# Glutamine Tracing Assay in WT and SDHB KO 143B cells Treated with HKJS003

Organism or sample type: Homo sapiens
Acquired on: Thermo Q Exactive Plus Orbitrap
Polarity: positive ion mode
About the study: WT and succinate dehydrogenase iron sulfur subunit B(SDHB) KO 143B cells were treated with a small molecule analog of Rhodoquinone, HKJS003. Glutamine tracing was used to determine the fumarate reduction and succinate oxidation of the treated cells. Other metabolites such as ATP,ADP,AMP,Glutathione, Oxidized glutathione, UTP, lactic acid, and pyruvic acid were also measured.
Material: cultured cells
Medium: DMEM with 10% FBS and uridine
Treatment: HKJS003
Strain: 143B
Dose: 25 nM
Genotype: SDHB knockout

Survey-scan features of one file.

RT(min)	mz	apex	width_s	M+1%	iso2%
11.69	440.996	2.9e4	26	-	-
11.69	105.050	2.6e4	13	-	-
11.71	394.017	1.6e5	35	-	-
11.71	370.253	1.5e5	22	-	-
11.71	399.034	1.5e5	33	-	-
11.71	374.030	1.0e5	45	-	-
11.71	375.046	7.7e4	49	-	-
11.71	237.955	5.8e4	94	-	-
11.71	130.123	5.2e4	109	-	-
11.71	242.993	3.3e4	29	-	-
11.71	257.153	3.2e4	20	-	-
11.71	205.118	2.9e4	16	-	-
11.74	425.990	5.1e4	28	-	-
11.74	130.164	4.8e4	22	-	-
11.74	97.065	3.2e4	62	-	-
11.74	244.191	2.9e4	28	-	-
11.74	429.279	2.9e4	55	-	-
11.76	404.008	1.7e5	35	-	-
11.76	409.024	1.5e5	35	-	-
11.76	410.021	1.1e5	41	-	-
11.76	185.630	4.0e4	23	-	-
11.76	435.980	3.4e4	30	-	-
11.76	87.045	3.0e4	33	-	-
11.76	238.228	2.5e4	9	-	-
11.76	352.999	2.4e4	10	-	-
11.79	357.250	1.2e5	25	-	-
11.79	206.191	3.4e4	32	-	-
11.79	160.133	3.0e4	23	-	-
11.79	686.203	2.6e4	22	-	-
11.81	431.006	4.4e4	33	-	-
11.81	130.154	4.1e4	74	-	-
11.81	358.234	3.8e4	38	-	-
11.81	526.432	3.6e4	35	-	-
11.81	197.154	3.1e4	55	-	-
11.81	212.085	2.8e4	17	-	-
11.81	180.138	2.7e4	38	-	-
11.81	178.159	2.3e4	13	-	-
11.83	625.006	7.6e4	13	-	-
11.83	132.077	7.2e4	9	-	-
11.83	182.118	3.1e4	46	-	-
11.83	148.061	3.0e4	30	-	-
11.83	117.068	2.9e4	28	-	-
11.83	168.978	2.8e4	9	-	-
11.83	420.332	2.7e4	13	-	-
11.86	405.010	2.5e5	13	-	-
11.86	258.110	1.6e5	9	-	-
11.86	603.024	1.2e5	12	-	-
11.86	158.922	4.1e4	70	-	-
11.86	176.070	3.4e4	12	-	-
11.86	192.175	3.3e4	20	-	-
11.86	193.122	2.7e4	13	-	-
11.88	598.069	1.8e5	15	27	-
11.88	626.100	9.7e4	15	-	-
11.88	523.998	9.4e4	20	-	-
11.88	422.036	7.4e4	13	-	-
11.88	581.042	4.7e4	13	-	-
11.88	708.512	4.2e4	15	-	-
11.88	129.055	3.1e4	68	-	-
11.88	84.056	2.4e4	10	-	-
11.91	524.995	6.1e4	15	-	-
11.91	118.082	5.5e4	51	-	-
11.91	179.129	3.1e4	12	-	-
11.91	216.160	3.0e4	36	-	-
11.91	263.133	2.5e4	16	-	-
11.93	526.989	6.5e4	19	-	-
11.93	175.144	3.3e4	17	-	-
11.93	200.013	3.2e4	45	-	-
11.95	527.987	4.9e4	23	-	-
11.95	213.639	4.4e4	19	-	-
11.95	106.053	4.0e4	32	-	-
11.95	159.100	4.0e4	61	-	-
11.95	158.137	3.9e4	51	-	-
11.95	132.166	3.3e4	20	-	-
11.95	221.017	3.2e4	9	-	-
11.95	138.103	2.7e4	28	-	-
11.98	313.176	3.2e4	46	-	-
11.98	171.102	3.1e4	9	-	-
11.98	280.984	2.8e4	39	-	-
11.98	227.201	2.7e4	19	-	-
11.98	272.222	2.3e4	10	-	-
12.00	146.165	4.7e5	44	-	-
12.00	130.164	4.1e4	25	-	-
12.00	186.944	3.4e4	15	-	-
12.03	137.071	3.1e5	7	-	-
12.03	242.907	4.3e4	45	-	-
12.03	165.102	2.8e4	23	-	-
12.03	377.229	2.7e4	7	-	-
12.03	258.207	2.5e4	17	-	-
12.05	243.158	1.1e5	22	-	-
12.05	223.955	4.2e4	46	-	-
12.05	313.321	2.9e4	23	-	-
12.08	126.078	4.3e4	125	-	-
12.08	128.082	3.9e4	98	-	-
12.08	97.040	3.6e4	44	-	-
12.08	300.984	2.5e4	12	-	-
12.08	183.169	2.4e4	15	-	-
12.10	147.113	3.3e5	4	-	-
12.10	164.930	2.3e5	54	-	-
12.10	220.925	1.6e5	58	-	-
12.10	201.973	6.1e4	58	-	-
12.10	180.904	5.4e4	52	-	-
12.10	186.912	4.4e4	41	-	-
12.10	120.973	3.4e4	23	-	-
12.10	206.191	3.0e4	19	-	-
12.10	218.984	3.0e4	51	-	-
12.10	220.206	2.7e4	9	-	-
12.10	184.889	2.7e4	10	-	-
12.10	210.113	2.7e4	15	-	-
12.10	241.216	2.6e4	9	-	-
12.10	149.096	2.5e4	9	-	-
12.10	198.944	2.3e4	15	-	-
12.12	128.954	3.2e5	52	-	-
12.12	183.975	9.4e4	67	-	-
12.12	122.007	5.4e4	64	-	-
12.12	340.884	3.3e4	20	-	-
12.12	237.185	3.1e4	16	-	-
12.15	262.907	9.1e4	52	-	-
12.15	487.214	8.6e4	19	-	-
12.15	325.161	5.2e4	20	-	-
12.15	97.085	3.2e4	70	-	-
12.15	152.082	3.1e4	9	-	-
12.15	686.201	3.0e4	10	-	-
12.15	137.082	2.9e4	17	-	-
12.15	279.101	2.9e4	73	-	-
12.15	257.153	2.9e4	13	-	-
12.15	94.046	2.7e4	39	-	-
12.15	111.044	2.3e4	16	-	-
12.17	238.953	3.3e4	9	-	-
12.17	760.220	3.0e4	22	-	-
12.20	509.196	3.4e4	10	-	-
12.20	182.118	3.2e4	20	-	-
12.20	236.899	2.8e4	12	-	-
12.20	167.093	2.3e4	12	-	-
12.22	198.113	2.9e4	28	-	-
12.25	121.102	3.5e4	19	-	-
12.25	536.374	2.9e4	23	-	-
12.25	214.180	2.4e4	9	-	-
12.27	177.102	7.0e4	36	-	-
12.27	297.243	4.9e4	135	-	-
12.27	149.060	3.9e4	59	-	-
12.27	83.050	3.1e4	10	-	-
12.27	322.992	3.1e4	16	-	-
12.29	160.076	2.6e5	42	14	-
12.29	91.055	6.2e4	29	-	-
12.29	163.123	3.8e4	54	-	-
12.29	106.087	3.5e4	67	-	-
12.29	107.086	3.2e4	14	-	-
12.29	183.102	3.0e4	52	-	-
12.29	237.185	2.9e4	13	-	-
12.32	129.102	4.9e5	9	-	-
12.32	355.155	1.2e5	26	-	-
12.32	250.051	9.2e4	30	-	-
12.32	209.075	6.9e4	32	-	-
12.32	168.102	4.4e4	58	-	-
12.32	208.133	3.8e4	61	-	-
12.34	203.223	1.1e5	19	-	-
12.34	231.069	1.0e5	19	-	-
12.34	359.164	6.3e4	14	-	-
12.34	399.145	4.7e4	35	-	-
12.34	133.086	3.7e4	22	-	-
12.34	387.031	3.6e4	10	-	-
12.34	143.118	3.2e4	13	-	-
12.37	191.077	5.4e5	17	-	-
12.37	218.186	2.8e5	30	-	-
12.37	275.208	1.6e5	20	-	-
12.37	289.054	9.4e4	14	-	-
12.37	311.036	8.2e4	19	-	-
12.37	210.109	8.1e4	26	-	-
12.37	315.188	6.0e4	16	-	-
12.37	289.041	5.0e4	20	-	-
12.37	166.046	3.6e4	55	-	-
12.37	194.154	3.4e4	43	-	-
12.39	169.095	5.4e5	16	-	-
12.39	293.218	9.1e4	13	-	-
12.39	244.059	7.2e4	20	-	-
12.39	251.135	5.6e4	16	-	-
12.39	173.129	5.5e4	27	-	-
12.39	413.165	4.5e4	17	-	-
12.39	349.138	4.3e4	14	-	-
12.39	337.170	4.0e4	7	-	-
12.39	228.196	3.6e4	10	-	-
12.39	106.066	3.4e4	13	-	-
12.41	138.068	3.3e5	7	-	-
12.41	151.097	3.1e5	203	-	-
12.41	155.129	2.7e5	6	-	-
12.41	148.110	1.6e5	19	-	-
12.41	225.173	1.4e5	32	-	-
12.41	119.086	6.1e4	58	-	-
12.41	112.051	4.7e4	184	-	-
12.41	289.274	4.0e4	9	-	-
12.41	200.165	3.9e4	51	-	-
12.41	220.170	3.4e4	35	-	-
12.41	759.222	3.4e4	14	-	-
12.44	251.160	1.5e5	17	-	-
12.44	91.055	7.4e4	12	-	-
12.44	120.091	5.1e4	158	-	-
12.44	74.077	3.8e4	267	-	-
12.44	192.080	3.7e4	13	-	-
12.44	85.065	3.7e4	17	-	-
12.44	175.090	3.6e4	13	-	-
12.46	147.107	1.4e5	17	-	-
12.46	330.104	5.7e4	9	-	-
12.46	687.110	5.1e4	9	-	-
12.46	207.051	5.0e4	14	-	-
12.46	170.118	4.8e4	195	-	-
12.46	123.117	4.7e4	17	-	-
12.46	97.040	4.5e4	20	-	-
12.46	126.103	4.5e4	96	-	-
12.46	106.053	4.3e4	33	-	-
12.46	251.201	4.1e4	154	-	-
12.46	150.027	4.0e4	23	-	-
12.46	147.101	3.8e4	13	-	-
12.46	200.128	3.8e4	48	-	-
12.49	137.065	4.7e5	13	-	-
12.49	468.183	1.6e5	10	-	-
12.49	349.076	1.5e5	13	-	-
12.49	328.090	1.3e5	13	-	-
12.49	147.118	9.8e4	17	-	-
12.49	329.100	7.6e4	9	-	-
12.49	388.023	6.7e4	14	-	-
12.49	276.071	6.1e4	10	-	-
12.49	223.169	5.3e4	16	-	-
12.49	258.110	4.9e4	29	-	-
12.49	184.133	4.9e4	32	-	-
12.49	464.018	4.8e4	10	-	-
12.49	168.138	4.7e4	7	-	-
12.49	97.085	4.3e4	14	-	-
12.49	272.186	4.2e4	40	-	-
12.49	400.244	3.8e4	16	-	-
12.49	377.229	3.4e4	13	-	-
12.49	348.073	3.4e4	13	-	-
12.49	167.082	2.9e4	56	-	-
12.51	366.041	3.0e5	14	-	-
12.51	304.066	2.3e5	12	-	-
12.51	327.094	1.9e5	12	-	-
12.51	331.108	1.5e5	9	-	-
12.51	665.128	8.7e4	7	-	-
12.51	332.104	7.5e4	12	-	-
12.51	326.090	5.6e4	10	-	-
12.51	354.086	5.6e4	12	-	-
12.51	372.151	4.7e4	9	-	-
12.51	219.190	4.3e4	13	-	-
12.51	160.984	3.9e4	43	-	-
12.51	205.086	3.6e4	58	-	-
12.53	367.135	5.0e5	12	12	-
12.53	255.098	2.4e5	27	-	-
12.53	360.033	1.8e5	13	-	-
12.53	353.089	1.0e5	13	-	-
12.53	350.072	9.9e4	12	-	-
12.53	286.056	6.1e4	9	-	-
12.53	130.050	5.4e4	7	-	-
12.53	247.178	5.3e4	17	-	-
12.53	194.045	5.2e4	7	-	-
12.53	325.087	4.8e4	10	-	-
12.53	172.147	4.2e4	46	-	-
12.53	382.015	4.1e4	9	-	-
12.53	137.100	3.8e4	10	-	-
12.53	385.073	3.8e4	10	-	-
12.53	117.068	3.6e4	10	-	-
12.53	312.098	3.2e4	13	-	-
12.56	131.163	4.3e5	10	-	-
12.56	121.102	4.2e4	20	-	-
12.56	129.066	4.1e4	9	-	-
12.56	436.342	3.7e4	62	-	-
12.56	220.133	3.7e4	14	-	-
12.58	303.214	9.2e4	42	-	-
12.58	432.256	6.1e4	14	-	-
12.58	136.112	4.9e4	157	-	-
12.61	133.099	9.0e4	63	-	-
12.61	216.632	7.0e4	17	-	-
12.61	147.078	5.9e4	27	-	-
12.61	267.059	5.0e4	33	-	-
12.61	117.139	3.9e4	80	-	-
12.61	211.133	3.8e4	16	-	-
12.61	358.234	3.5e4	14	-	-
12.63	137.056	2.1e5	7	-	-
12.63	137.085	1.5e5	7	-	-
12.63	137.122	1.5e5	20	-	-
12.63	106.087	4.5e4	10	-	-
12.63	106.029	4.2e4	14	-	-
12.63	526.432	4.1e4	30	-	-
12.63	185.129	4.0e4	6	-	-
12.63	213.094	3.7e4	19	-	-
12.65	107.071	5.0e4	22	-	-
12.65	166.123	4.8e4	32	-	-
12.65	241.216	4.4e4	35	-	-
12.65	129.055	3.4e4	24	-	-
12.65	208.133	3.4e4	10	-	-
12.65	177.090	3.0e4	9	-	-
12.68	155.129	2.6e5	39	-	-
12.68	268.163	4.5e4	13	-	-
12.68	186.124	4.2e4	30	-	-
12.68	258.206	4.2e4	22	-	-
12.68	107.967	3.6e4	14	-	-
12.68	133.086	3.6e4	16	-	-
12.68	106.052	3.5e4	6	-	-
12.70	72.045	4.2e4	87	-	-
12.70	196.133	4.0e4	43	-	-
12.73	94.066	4.9e5	26	-	-
12.73	714.892	7.3e4	7	-	-
12.73	133.076	7.2e4	29	-	-
12.73	91.055	5.9e4	19	-	-
12.73	97.065	5.4e4	14	-	-
12.73	178.035	4.6e4	14	-	-
12.73	142.142	4.1e4	12	-	-
12.73	135.081	3.7e4	26	-	-
12.73	167.082	3.7e4	67	-	-
12.73	219.190	3.4e4	12	-	-
12.73	333.300	2.8e4	16	-	-
12.75	119.061	5.2e4	26	-	-
12.75	118.091	4.6e4	14	-	-
12.75	84.056	3.8e4	16	-	-
12.75	97.040	3.8e4	10	-	-
12.75	106.053	3.5e4	9	-	-
12.77	74.061	4.8e5	43	-	-
12.77	137.080	2.0e5	27	-	-
12.77	137.124	1.1e5	24	-	-
12.77	137.054	1.0e5	27	-	-
12.77	137.043	7.6e4	16	-	-
12.77	163.123	4.4e4	20	-	-
12.80	128.954	3.5e5	16	-	-
12.80	137.060	2.5e5	24	-	-
12.80	137.082	2.0e5	29	-	-
12.80	137.050	1.3e5	7	-	-
12.80	137.093	1.0e5	13	-	-
12.80	139.071	7.1e4	23	-	-
12.80	107.061	5.2e4	78	-	-
12.80	436.342	4.7e4	39	-	-
12.80	206.154	4.4e4	27	-	-
12.80	157.097	3.5e4	12	-	-
12.82	137.059	1.9e5	22	-	-
12.82	93.057	1.2e5	29	-	-
12.82	137.020	9.7e4	23	-	-
12.82	137.096	7.8e4	26	-	-
12.82	714.726	5.5e4	10	-	-
12.82	350.327	5.1e4	48	-	-
12.82	158.922	4.6e4	88	-	-
12.82	311.101	3.9e4	42	-	-
12.82	120.091	3.9e4	178	-	-
12.82	125.096	3.8e4	13	-	-
12.82	127.123	3.7e4	9	-	-
12.82	123.092	3.4e4	25	-	-
12.82	228.171	3.1e4	10	-	-
12.82	78.956	2.8e4	9	-	-
12.85	137.088	7.5e4	9	-	-
12.85	119.086	6.8e4	22	-	-
12.85	295.078	5.7e4	19	-	-
12.85	133.080	4.5e4	26	-	-
12.85	175.105	3.9e4	17	-	-
12.87	130.098	2.1e5	22	-	-
12.87	175.135	5.1e4	12	-	-
12.87	133.102	3.4e4	19	-	-
12.89	158.093	2.4e5	20	-	-
12.89	317.060	8.5e4	26	-	-
12.89	179.090	8.1e4	12	-	-
12.89	235.057	4.3e4	13	-	-
12.89	188.176	3.9e4	14	-	-
12.89	279.101	3.3e4	12	-	-
12.89	185.184	3.2e4	29	-	-
12.89	285.181	2.7e4	10	-	-
12.92	137.067	3.2e5	10	-	-
12.92	714.558	6.7e4	19	-	-
12.92	300.892	4.9e4	116	-	-
12.92	394.353	4.6e4	96	-	-
12.92	94.046	3.7e4	10	-	-
12.92	130.154	3.7e4	10	-	-
12.92	165.102	3.0e4	55	-	-
12.92	185.984	3.0e4	12	-	-
12.92	377.229	3.0e4	12	-	-
12.92	265.112	2.5e4	13	-	-
12.94	386.207	5.8e4	20	-	-
12.94	157.108	5.5e4	17	-	-
12.94	213.075	4.9e4	23	-	-
12.94	760.220	4.8e4	13	-	-
12.94	91.054	4.4e4	6	-	-
12.94	372.035	4.0e4	20	-	-
12.94	208.133	3.4e4	33	-	-
12.94	259.076	2.9e4	13	-	-
12.94	163.098	2.8e4	35	-	-
12.97	176.116	4.5e5	22	-	-
12.97	219.109	2.3e5	20	-	-
12.97	219.083	2.3e5	20	-	-
12.97	238.115	5.1e4	22	-	-
12.97	237.081	4.8e4	17	-	-
12.97	160.133	4.0e4	157	-	-
12.97	181.015	3.8e4	9	-	-
12.97	429.279	3.7e4	87	-	-
12.97	272.222	3.3e4	14	-	-
12.97	165.071	3.1e4	16	-	-
12.99	96.081	4.2e5	87	-	-
12.99	336.087	4.0e4	84	-	-
12.99	105.070	3.4e4	42	-	-
12.99	114.103	3.2e4	19	-	-
13.01	74.095	1.5e5	30	-	-
13.01	175.113	1.3e5	17	-	-
13.01	138.103	3.4e4	16	-	-
13.04	384.967	3.4e4	14	-	-
13.04	241.065	3.2e4	13	-	-
13.04	333.300	3.0e4	12	-	-
13.04	183.138	2.7e4	10	-	-
